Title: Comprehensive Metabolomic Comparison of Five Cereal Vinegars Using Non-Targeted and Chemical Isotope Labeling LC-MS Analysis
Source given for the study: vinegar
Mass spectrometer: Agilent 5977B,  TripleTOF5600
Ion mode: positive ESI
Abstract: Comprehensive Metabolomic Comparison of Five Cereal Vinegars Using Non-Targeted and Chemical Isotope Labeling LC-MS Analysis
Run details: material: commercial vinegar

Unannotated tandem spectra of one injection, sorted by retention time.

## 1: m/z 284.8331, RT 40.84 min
55.9376[1000]
213.9553[936]
200.9492[924]
243.9644[909]
126.9430[635]
207.8306[546]
72.9392[526]
197.9676[457]
186.9689[398]
70.9594[370]
168.9563[339]
225.8668[328]
156.9587[319]
154.9390[302]
167.9511[291]
56.9435[275]
110.9547[268]
243.8107[265]
142.9504[261]
179.9010[260]
112.9702[245]
196.9668[238]
114.9452[234]
141.9718[231]
126.9514[222]
169.9608[221]
97.9680[216]
100.9330[207]

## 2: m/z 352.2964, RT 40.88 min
282.1584[1000]
212.0834[355]
172.8618[214]
82.9900[185]
265.0209[176]
149.0258[165]
128.8767[123]
220.8567[121]
291.9507[92]
72.0853[69]
72.9427[46]
170.9651[35]

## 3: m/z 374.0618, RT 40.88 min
358.0635[1000]
269.9989[868]
268.9966[632]
253.9667[404]
73.0481[376]
288.0081[224]
251.9695[210]
251.9957[210]
98.9832[197]
225.9373[149]
253.9831[140]
224.9364[132]
328.9996[120]
162.9090[112]
268.0017[108]
149.0603[108]
115.0400[94]
148.0617[80]
80.9737[79]
282.0554[74]
252.9596[70]
184.9092[60]
74.0480[57]
160.9211[56]
268.0200[54]
55.0543[49]
207.0160[32]
156.8890[28]

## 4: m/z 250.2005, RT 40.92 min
149.9066[1000]
208.9092[804]
132.9046[733]
188.9091[656]
144.9170[548]
162.9070[526]
190.9334[520]
167.9159[468]
177.9120[376]
134.9140[369]
118.9195[363]
150.9137[284]
84.9599[253]
100.9253[247]
208.9405[230]
55.9375[227]
72.9362[198]
146.9188[193]
160.9072[183]
172.9313[152]
189.0192[149]
105.0713[133]
56.9441[131]
124.9521[129]
190.9076[120]
121.0619[119]
131.9224[116]
98.9110[115]

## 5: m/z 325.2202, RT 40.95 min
150.0255[1000]
149.0216[970]
242.8044[787]
280.1018[773]
162.8306[583]
180.9594[434]
174.8752[284]
77.0410[226]
162.8368[219]
265.0013[210]
265.8761[175]
172.8650[169]
225.8775[129]
55.9336[129]
210.8397[125]
202.0487[122]
201.0422[122]
122.0321[119]
189.0063[118]
188.9068[118]
157.0053[108]
279.0880[108]
113.9677[103]
143.8593[103]
253.0256[103]
230.8282[98]
212.8717[94]
204.8813[92]

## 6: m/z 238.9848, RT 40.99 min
134.8936[1000]
169.9023[430]
151.8977[406]
197.9690[309]
185.9027[300]
156.8899[275]
72.9383[235]
173.0833[193]
153.8954[182]
152.9075[181]
55.9367[178]
84.9686[169]
79.0522[163]
175.1176[146]
71.9287[140]
89.0625[138]
153.9138[136]
81.0478[99]
180.9577[99]
170.9233[96]
152.8957[91]
56.9669[83]
168.9539[48]
134.9487[43]
127.0080[41]

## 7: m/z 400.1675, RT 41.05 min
355.1181[1000]
355.0872[514]
214.9167[356]
194.1219[338]
72.0821[322]
168.9505[276]
229.0389[252]
166.0210[234]
165.0658[234]
294.8319[208]
273.9888[201]
172.8570[199]
268.9014[199]
251.9659[193]
111.0437[160]
240.8842[141]
84.9584[140]
216.8771[134]
201.8919[129]
181.1032[122]
381.7966[119]
165.0784[117]
362.0123[115]
140.9136[108]
268.8459[99]
258.8402[98]
252.8247[96]
242.1112[94]

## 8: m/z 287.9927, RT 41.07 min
172.8617[1000]
140.9865[565]
201.0056[425]
143.8585[396]
215.9733[339]
202.8727[284]
72.9394[282]
55.9346[270]
84.9610[262]
190.8691[255]
186.9610[252]
247.0113[241]
156.9796[231]
185.9516[230]
98.9734[229]
270.1688[202]
128.8697[201]
152.9849[190]
246.8599[181]
168.9568[180]
164.9851[178]
271.2694[177]
213.9782[157]
126.9486[156]
200.9691[152]
197.9626[151]
253.2136[147]
211.9712[134]

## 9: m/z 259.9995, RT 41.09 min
182.9932[1000]
164.9852[901]
136.9912[807]
172.8634[527]
218.8648[519]
55.9381[487]
242.1387[468]
84.9608[450]
204.1421[430]
144.8680[392]
172.9752[363]
136.9182[352]
200.8586[337]
56.9685[322]
143.8546[316]
169.9543[294]
189.1229[276]
152.9836[248]
74.9296[239]
72.9383[225]
98.9773[224]
124.9954[210]
156.8907[188]
201.0030[178]
126.9525[169]
168.0883[162]
114.9457[161]
204.1266[161]

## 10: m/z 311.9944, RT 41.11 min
141.9610[1000]
208.0380[842]
167.9542[757]
252.9560[638]
224.9054[602]
252.9065[551]
224.9228[547]
203.8423[547]
132.9009[505]
186.8910[449]
229.8273[415]
150.0889[402]
185.9006[398]
166.0211[376]
118.9184[358]
190.8670[353]
252.8881[348]
73.0491[343]
55.9378[341]
235.9356[336]
265.9831[327]
311.9900[322]
178.9053[317]
207.0260[315]
150.9066[292]
127.8900[289]
221.8749[272]
212.8588[266]

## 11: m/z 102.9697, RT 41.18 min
58.0680[1000]
60.9882[728]
74.0987[345]
71.9528[314]
84.9600[282]
72.9378[265]
72.0839[234]
56.9681[219]
55.9359[139]
55.9580[120]
60.0466[116]
65.9705[69]
53.0041[66]
59.0699[65]
61.0306[63]
57.0358[57]
56.0510[52]
84.0790[37]
63.9333[32]
61.0478[31]
73.0832[26]
55.9438[22]

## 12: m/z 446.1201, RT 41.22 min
342.0155[1000]
430.0920[394]
325.9904[308]
238.8679[264]
341.0044[263]
147.0692[253]
341.0271[245]
208.0289[192]
312.9454[101]
302.8178[99]
73.0471[97]
160.9496[96]
148.0612[69]
328.9776[69]
207.0367[68]
126.9541[64]
268.0044[62]
258.9221[61]
147.0589[58]
197.9188[53]
192.0034[53]
342.0508[35]
148.0697[35]
269.9265[31]
258.8619[31]

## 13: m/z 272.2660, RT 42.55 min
156.8887[1000]
84.9593[394]
112.9013[299]
55.9375[235]
186.8965[200]
172.8673[177]
116.9362[170]
231.0838[154]
184.1250[153]
57.0715[144]
254.1055[143]
230.9065[137]
72.9402[134]
131.0033[129]
197.9486[127]
56.9688[119]
164.9833[116]
254.1291[108]
136.9308[105]
212.1460[98]
81.0338[91]
180.8735[91]
180.9608[91]
100.1123[90]
93.0744[87]
152.9788[83]
148.9232[82]
134.9062[78]

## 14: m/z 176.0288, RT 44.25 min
116.9778[1000]
72.9880[538]
72.9391[510]
60.9871[320]
55.9354[306]
74.9319[241]
62.9841[227]
88.9806[216]
133.0594[189]
106.9969[186]
106.9894[169]
78.9982[167]
84.9614[151]
118.0666[142]
81.0358[118]
63.0054[117]
104.0096[108]
53.0429[107]
105.0642[101]
77.0406[101]
88.9953[93]
135.0037[76]
132.0472[75]
80.0529[73]
76.9286[72]
116.9999[71]
56.9660[68]
89.9397[62]
